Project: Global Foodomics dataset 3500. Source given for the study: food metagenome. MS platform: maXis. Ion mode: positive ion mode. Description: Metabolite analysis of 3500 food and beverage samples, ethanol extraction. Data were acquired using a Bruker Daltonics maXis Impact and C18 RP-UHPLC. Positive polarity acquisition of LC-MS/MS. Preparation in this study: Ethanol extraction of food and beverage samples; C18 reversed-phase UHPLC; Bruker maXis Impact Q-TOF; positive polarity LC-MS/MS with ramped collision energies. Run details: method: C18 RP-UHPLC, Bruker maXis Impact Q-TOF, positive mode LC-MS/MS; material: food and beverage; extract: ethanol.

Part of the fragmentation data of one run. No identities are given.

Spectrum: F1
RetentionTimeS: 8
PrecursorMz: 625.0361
moz: [477.9890, 540.0046, 558.0159, 622.0286, 623.0309]
h: [4, 11, 3, 100, 17]

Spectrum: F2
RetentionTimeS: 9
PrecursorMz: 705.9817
moz: [135.0002, 548.4716, 602.0206, 644.0101, 645.0159, 705.9792]
h: [9, 7, 19, 100, 16, 27]

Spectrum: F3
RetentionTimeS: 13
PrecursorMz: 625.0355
moz: [477.9886, 540.0059, 558.0164, 622.0286, 623.0318]
h: [4, 11, 3, 100, 17]

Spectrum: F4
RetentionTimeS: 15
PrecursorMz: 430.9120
moz: [185.0408, 203.0512, 365.1035, 366.1068]
h: [26, 66, 100, 8]

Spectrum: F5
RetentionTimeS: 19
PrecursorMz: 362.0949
moz: [85.0321, 97.0310, 127.0396, 158.9961, 170.9964, 185.0406, 191.0382, 200.0424, 201.0066, 203.0512, 204.0550, 219.0160, 261.0267, 279.0367]
h: [5, 3, 10, 6, 3, 25, 6, 5, 5, 100, 4, 5, 7, 4]

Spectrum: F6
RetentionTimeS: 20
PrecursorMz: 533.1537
moz: [85.0326, 127.0396, 145.0496, 152.0223, 155.0275, 161.0277, 170.0327, 170.9977, 182.0328, 189.0731, 191.0380, 200.0422, 201.0065, 201.0451, 203.0536, 209.0474, 219.0158, 243.0143, 249.0253, 261.0263, 262.0305, 263.0595, 272.0629, 279.0374, 281.0682, 282.0712, 283.0651, 291.0384, 309.0483, 321.0468, 351.0555, 362.0957, 365.1036, 381.0678, 399.0789, 441.0898]
h: [10, 18, 9, 5, 9, 4, 5, 4, 23, 4, 69, 100, 4, 5, 7, 27, 14, 4, 10, 24, 4, 4, 36, 24, 83, 6, 4, 8, 5, 10, 5, 20, 25, 12, 10, 12]

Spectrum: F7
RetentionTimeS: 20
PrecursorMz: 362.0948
moz: [85.0322, 97.0314, 127.0397, 145.0491, 158.9953, 170.9954, 177.0051, 182.0316, 182.9957, 185.0407, 189.0062, 191.0382, 200.0417, 201.0057, 203.0512, 204.0539, 219.0163, 243.0167, 261.0272, 279.0370]
h: [6, 4, 10, 3, 8, 5, 3, 3, 5, 25, 3, 5, 6, 5, 100, 3, 6, 3, 9, 5]

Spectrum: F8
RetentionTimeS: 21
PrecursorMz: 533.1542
moz: [85.0329, 127.0403, 145.0495, 158.9962, 161.0272, 164.0322, 170.0306, 170.9964, 182.0338, 185.0426, 189.0078, 191.0371, 192.0344, 200.0424, 202.0372, 203.0516, 209.0484, 219.0145, 249.0258, 261.0253, 263.0588, 272.0625, 273.0312, 279.0367, 281.0681, 282.0702, 291.0391, 321.0481, 351.0558, 362.0948, 365.1028, 366.1044, 381.0689, 399.0802, 441.0907, 442.0983]
h: [8, 19, 16, 6, 7, 6, 5, 4, 20, 5, 4, 84, 5, 94, 4, 12, 27, 14, 9, 19, 6, 26, 4, 26, 100, 6, 13, 18, 6, 19, 52, 7, 15, 13, 10, 5]

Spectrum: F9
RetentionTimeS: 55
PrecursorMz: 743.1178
moz: [105.0724, 122.0971, 540.0054, 622.0283, 623.0294]
h: [14, 14, 3, 100, 18]

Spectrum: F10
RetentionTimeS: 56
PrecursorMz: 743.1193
moz: [105.0723, 122.0974, 540.0071, 622.0282, 623.0316]
h: [17, 18, 3, 100, 18]

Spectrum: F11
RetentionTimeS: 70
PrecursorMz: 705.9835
moz: [226.9524, 602.0169, 622.0292, 644.0108, 705.9857]
h: [5, 17, 6, 100, 27]

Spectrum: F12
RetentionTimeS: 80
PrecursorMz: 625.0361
moz: [477.9886, 540.0052, 558.0155, 622.0287, 623.0311]
h: [4, 11, 3, 100, 17]

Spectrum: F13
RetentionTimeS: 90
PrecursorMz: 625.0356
moz: [477.9877, 540.0051, 558.0153, 622.0285, 623.0316]
h: [4, 11, 4, 100, 17]

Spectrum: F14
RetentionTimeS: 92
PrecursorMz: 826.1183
moz: [90.9788, 135.0029, 203.0509, 205.0935, 206.0942, 209.0747, 622.0353, 644.0095, 645.0102]
h: [4, 4, 28, 100, 13, 4, 11, 60, 14]

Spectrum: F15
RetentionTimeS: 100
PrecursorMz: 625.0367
moz: [477.9883, 540.0055, 558.0157, 622.0286, 623.0313]
h: [5, 12, 4, 100, 17]

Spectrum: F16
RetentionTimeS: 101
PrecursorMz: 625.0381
moz: [477.9885, 540.0049, 558.0153, 622.0286, 623.0312]
h: [4, 11, 4, 100, 17]

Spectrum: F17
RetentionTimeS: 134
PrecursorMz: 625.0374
moz: [477.9883, 540.0054, 558.0173, 622.0286, 623.0317]
h: [4, 12, 3, 100, 19]

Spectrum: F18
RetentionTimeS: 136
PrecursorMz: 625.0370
moz: [477.9890, 540.0047, 558.0148, 622.0284, 623.0311]
h: [4, 11, 3, 100, 18]

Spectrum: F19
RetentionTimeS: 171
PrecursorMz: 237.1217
moz: [107.0661, 120.0833, 121.0771, 122.0836, 123.0488, 123.0924, 132.0696, 134.0864, 135.0938, 136.1021, 145.0743, 146.0822, 147.0911, 148.0620, 149.0707, 150.0724, 159.0918, 160.0998, 161.1062, 163.0868, 165.1029, 167.1520, 173.1049, 187.0966, 188.0924, 189.1003, 190.1091, 191.1176, 195.1491, 202.1113, 219.1116, 237.1201]
h: [4, 4, 20, 7, 4, 17, 6, 5, 4, 5, 13, 13, 23, 4, 100, 12, 14, 9, 8, 11, 6, 7, 4, 4, 14, 23, 6, 9, 4, 6, 7, 52]

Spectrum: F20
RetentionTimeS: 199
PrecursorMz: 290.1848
moz: [83.0534, 84.0839, 111.0459, 112.0475, 121.0789, 136.1129, 152.0169, 155.0743, 159.0763, 163.1219, 164.1137, 168.0784, 170.0999, 171.0934, 180.1491, 245.1325]
h: [41, 18, 80, 8, 5, 4, 5, 5, 5, 100, 6, 7, 11, 6, 7, 4]

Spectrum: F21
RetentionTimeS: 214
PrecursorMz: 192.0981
moz: [80.0552, 105.0719, 106.0763, 107.0499, 107.0637, 108.0545, 120.0821, 121.0785, 122.0832, 123.0923, 135.0444, 135.0927, 136.1000, 149.1068, 152.0715]
h: [6, 7, 5, 14, 9, 4, 12, 12, 19, 40, 20, 10, 17, 100, 7]

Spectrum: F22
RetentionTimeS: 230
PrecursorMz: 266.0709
moz: [103.0567, 115.0551, 119.0499, 130.0660, 131.0503, 131.0687, 140.0502, 144.0547, 157.0518, 158.0594, 159.0650, 168.0414, 185.0456, 186.0538, 187.0570, 214.0492, 232.0592, 246.0732]
h: [12, 15, 4, 58, 15, 9, 7, 4, 6, 51, 6, 5, 4, 100, 12, 3, 5, 6]

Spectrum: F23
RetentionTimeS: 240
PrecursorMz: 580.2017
moz: [97.0309, 106.0313, 139.0399, 220.0591, 287.0534, 288.0565, 299.0526, 425.0851, 437.0816]
h: [18, 4, 3, 9, 100, 19, 5, 8, 4]

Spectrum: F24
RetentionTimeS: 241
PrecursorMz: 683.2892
moz: [106.0313, 133.0488, 145.0490, 190.0484, 202.0497, 220.0583, 238.0699, 239.0703, 314.0703, 317.0819, 318.0871, 389.1924, 390.1960, 391.1922, 407.1964, 544.1578, 622.0299, 683.2891]
h: [2, 1, 1, 1, 1, 3, 5, 1, 1, 17, 1, 12, 4, 1, 1, 1, 1, 100]

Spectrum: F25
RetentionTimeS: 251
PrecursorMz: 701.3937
moz: [267.1739, 285.1887, 331.1873, 349.2007, 367.2042, 644.0081, 645.0235, 701.3958]
h: [3, 5, 3, 6, 5, 25, 4, 100]

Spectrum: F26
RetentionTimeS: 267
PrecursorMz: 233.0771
moz: [79.0607, 81.0395, 84.0511, 91.0575, 92.0614, 98.9771, 103.0562, 104.0584, 107.0514, 115.0584, 117.0584, 118.0657, 119.0512, 120.0826, 130.0664, 131.0494, 131.0720, 132.0482, 141.0674, 142.0703, 143.0732, 144.0826, 146.0612, 156.0806, 158.0966, 159.1018, 163.0855, 167.0736, 173.0725, 174.0553, 184.0755, 186.0902, 187.0936, 187.1216, 192.0641, 215.1150]
h: [6, 4, 4, 65, 6, 4, 41, 4, 13, 6, 6, 16, 5, 10, 25, 4, 10, 4, 4, 4, 12, 6, 25, 8, 30, 6, 4, 4, 4, 7, 30, 100, 18, 6, 18, 5]

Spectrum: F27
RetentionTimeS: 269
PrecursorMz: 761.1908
moz: [140.0693, 141.0714, 323.0512, 329.0715, 399.1237, 461.1281, 462.1280, 699.1830, 700.1890, 701.1760, 759.4338, 761.1918]
h: [10, 3, 17, 4, 11, 19, 4, 19, 7, 3, 9, 100]

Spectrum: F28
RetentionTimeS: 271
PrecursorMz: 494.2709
moz: [91.0564, 135.0021, 137.0645, 177.0533, 287.0545, 308.9910, 331.0821, 494.2675]
h: [5, 6, 6, 12, 6, 5, 10, 100]

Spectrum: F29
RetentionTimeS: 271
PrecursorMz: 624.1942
moz: [477.9886, 540.0052, 558.0156, 622.0282]
h: [4, 10, 3, 100]

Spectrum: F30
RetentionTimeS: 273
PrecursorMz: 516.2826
moz: [147.0442, 177.1105, 239.0276, 283.1006, 317.0624, 513.2661, 516.2814]
h: [2, 3, 2, 3, 19, 4, 100]
